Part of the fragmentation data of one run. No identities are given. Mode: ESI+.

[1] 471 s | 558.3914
W (0-10%) at m/z 121.062; 125.134; 130.081; 135.078; 136.062; 184.025; 199.097; 220.178; 275.187; 349.191; 514.425; 540.385; 542.409; 555.474; 556.517.
M (10-40%) at m/z 184.077; 298.181.
S (40-100%) at m/z 558.390.

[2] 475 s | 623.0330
W (0-10%) at m/z 269.938; 329.955; 457.974; 540.989; 620.419; 621.423.
M (10-40%) at m/z 184.070; 289.936; 351.961; 393.973; 413.983; 415.975; 455.989; 475.991; 477.988; 558.007.
S (40-100%) at m/z 540.008; 623.038.

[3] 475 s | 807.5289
W (0-10%) at m/z 188.069; 295.219; 623.461; 625.387; 625.432; 626.444; 627.391; 627.464; 749.476; 750.444; 750.575; 751.449; 804.535; 805.529.
M (10-40%) at m/z 624.461; 625.469; 748.444.
S (40-100%) at m/z 184.072.

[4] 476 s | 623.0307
W (0-10%) at m/z 298.155; 373.962; 475.958.
M (10-40%) at m/z 184.077; 311.945; 331.962; 391.976; 393.968; 413.980; 415.984; 455.988; 475.994; 541.011; 558.015; 620.432.
S (40-100%) at m/z 477.987; 540.008; 623.033.

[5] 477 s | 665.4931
W (0-10%) at m/z 100.111; 121.062; 180.136; 208.132; 247.132; 266.283; 276.191; 298.173; 313.275; 353.223; 409.228; 409.258; 662.475; 662.601; 663.342; 663.455.
M (10-40%) at m/z 184.072.
S (40-100%) at m/z 665.493.

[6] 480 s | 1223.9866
W (0-10%) at m/z 425.327; 442.335; 443.337; 464.347; 823.654; 824.658; 825.661.
M (10-40%) at m/z 424.324; 441.331.
S (40-100%) at m/z 423.320.

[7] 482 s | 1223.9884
W (0-10%) at m/z 425.328; 443.339; 464.347; 465.348; 796.552; 823.653; 824.651.
M (10-40%) at m/z 424.324; 441.332; 442.336.
S (40-100%) at m/z 423.320.

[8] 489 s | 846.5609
W (0-10%) at m/z 185.076; 661.481; 662.488; 665.433; 665.506; 666.504; 785.449; 786.461; 788.488; 789.474; 789.516; 844.536; 844.580.
M (10-40%) at m/z 146.981; 663.488; 664.496; 787.481.
S (40-100%) at m/z 184.072.

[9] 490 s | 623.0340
W (0-10%) at m/z 204.977; 287.944; 478.992; 541.025; 621.414.
M (10-40%) at m/z 125.992; 184.074; 289.943; 393.972; 413.978; 415.970; 455.990; 457.984; 475.987; 558.018.
S (40-100%) at m/z 477.989; 540.006; 623.026.

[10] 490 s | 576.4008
W (0-10%) at m/z 121.065; 135.079; 149.086; 184.068; 191.141; 277.199; 298.066; 298.104; 299.182; 300.182; 322.269; 546.547; 573.542; 574.482; 574.574.
M (10-40%) at m/z 276.196; 298.177.
S (40-100%) at m/z 576.401.

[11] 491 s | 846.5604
W (0-10%) at m/z 185.077; 282.054; 661.435; 661.489; 662.466; 665.508; 666.524; 785.465; 786.459; 788.491; 789.490; 844.589.
M (10-40%) at m/z 146.982; 663.483; 664.501; 787.481; 846.557.
S (40-100%) at m/z 184.073.

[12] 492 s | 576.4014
W (0-10%) at m/z 121.060; 149.098; 184.062; 191.135; 203.095; 235.099; 298.103; 299.135; 299.153; 299.188; 545.537; 546.501; 559.524; 573.493; 574.379.
M (10-40%) at m/z 276.191; 298.178.
S (40-100%) at m/z 576.401.

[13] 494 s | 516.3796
W (0-10%) at m/z 104.099; 121.057; 135.002; 141.121; 184.079; 185.079; 203.008; 290.214; 313.284; 335.290; 335.316; 365.273; 459.253; 460.247; 499.488; 501.505; 514.341.
S (40-100%) at m/z 516.379.

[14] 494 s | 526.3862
W (0-10%) at m/z 103.033; 121.068; 135.079; 142.934; 184.074; 191.142; 276.130; 277.197; 278.206; 299.181; 301.165; 341.304; 524.360; 524.478; 524.520.
M (10-40%) at m/z 276.195; 298.179.
S (40-100%) at m/z 526.384.

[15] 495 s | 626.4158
W (0-10%) at m/z 121.063; 149.097; 184.071; 276.126; 277.200; 298.083; 300.181; 351.232; 623.030; 624.027.
M (10-40%) at m/z 276.195; 299.181.
S (40-100%) at m/z 298.176; 626.416.

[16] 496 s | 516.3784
W (0-10%) at m/z 121.060; 149.094; 176.988; 184.070; 190.133; 191.096; 309.294; 313.283; 335.315; 361.189; 470.392; 471.310; 514.400; 514.532.
S (40-100%) at m/z 516.378.

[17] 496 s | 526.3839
W (0-10%) at m/z 104.104; 121.066; 135.066; 149.098; 157.064; 184.055; 184.078; 185.075; 231.168; 234.161; 277.185; 299.179; 341.305; 524.345; 524.522.
M (10-40%) at m/z 276.190; 298.175.
S (40-100%) at m/z 526.382.

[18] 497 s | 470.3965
W (0-10%) at m/z 95.083; 109.101; 122.067; 133.099; 136.083; 147.114; 149.134; 150.100; 161.133; 192.145; 193.150; 209.165; 470.398.
M (10-40%) at m/z 149.095; 208.168.
S (40-100%) at m/z 121.065; 135.080; 191.142.

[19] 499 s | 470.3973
W (0-10%) at m/z 107.084; 109.101; 124.051; 136.088; 142.161; 150.097; 163.126; 192.152; 200.956; 209.158; 245.225; 470.399.
M (10-40%) at m/z 122.072; 149.094; 208.170.
S (40-100%) at m/z 121.063; 135.080; 191.144.

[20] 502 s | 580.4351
W (0-10%) at m/z 122.066; 135.080; 136.088; 142.122; 149.094; 155.011; 192.145; 208.168; 209.170; 276.123; 278.199; 295.210; 341.293.
M (10-40%) at m/z 121.064; 191.143; 277.196; 294.206.
S (40-100%) at m/z 276.195.

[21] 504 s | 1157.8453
W (0-10%) at m/z 276.195; 578.223; 580.424; 602.205; 604.421; 628.426.
M (10-40%) at m/z 579.420; 603.418.
S (40-100%) at m/z 578.417; 602.416.

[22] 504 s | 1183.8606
W (0-10%) at m/z 580.422; 602.418; 603.420; 626.419; 628.168; 630.439; 631.438.
M (10-40%) at m/z 579.421.
S (40-100%) at m/z 578.417; 628.431; 629.434.

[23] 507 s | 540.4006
W (0-10%) at m/z 121.066; 135.086; 149.097; 184.074; 200.953; 256.255; 257.263; 277.199; 284.272; 299.179; 300.186; 311.266; 311.290; 538.439; 538.536.
M (10-40%) at m/z 276.195; 298.178.
S (40-100%) at m/z 540.400.

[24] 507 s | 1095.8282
W (0-10%) at m/z 184.069; 298.173; 540.261; 542.405; 543.412; 579.313; 580.424; 581.429; 602.421; 629.423; 828.520.
M (10-40%) at m/z 541.405.
S (40-100%) at m/z 540.401; 578.416; 579.422.

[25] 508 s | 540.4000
W (0-10%) at m/z 121.063; 184.073; 200.948; 277.169; 277.198; 282.274; 283.253; 284.276; 299.187; 311.268; 311.295; 538.349; 538.436.
M (10-40%) at m/z 256.260; 276.198; 298.173; 538.520.
S (40-100%) at m/z 540.404.

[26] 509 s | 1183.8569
W (0-10%) at m/z 298.176; 580.428; 630.437; 631.445.
M (10-40%) at m/z 579.421.
S (40-100%) at m/z 578.416; 628.431; 629.433.

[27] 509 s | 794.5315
W (0-10%) at m/z 185.071; 277.214; 575.503; 614.468; 615.386; 616.498; 736.457; 737.373; 738.481.
M (10-40%) at m/z 146.981; 612.462; 613.477; 737.472; 739.492.
S (40-100%) at m/z 184.072; 611.461; 615.490; 735.453.

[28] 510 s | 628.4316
W (0-10%) at m/z 121.064; 135.080; 149.095; 184.070; 276.116; 277.198; 299.179; 300.181; 353.219; 353.246; 373.200; 571.376; 625.375; 626.392.
M (10-40%) at m/z 276.194.
S (40-100%) at m/z 298.176; 628.432.

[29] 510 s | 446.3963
W (0-10%) at m/z 95.086; 105.069; 109.102; 122.067; 136.081; 150.102; 192.145; 209.171; 257.266; 446.392.
M (10-40%) at m/z 135.080; 149.094; 208.169.
S (40-100%) at m/z 121.064; 191.142; 256.261.

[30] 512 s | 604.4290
W (0-10%) at m/z 121.063; 135.082; 149.095; 184.075; 277.200; 294.201; 298.099; 299.178; 300.181; 341.301; 461.261; 462.258; 468.379; 602.542.
M (10-40%) at m/z 276.196; 298.176; 602.413.
S (40-100%) at m/z 604.429.

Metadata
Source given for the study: animalia
Mass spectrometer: maXis
Preparation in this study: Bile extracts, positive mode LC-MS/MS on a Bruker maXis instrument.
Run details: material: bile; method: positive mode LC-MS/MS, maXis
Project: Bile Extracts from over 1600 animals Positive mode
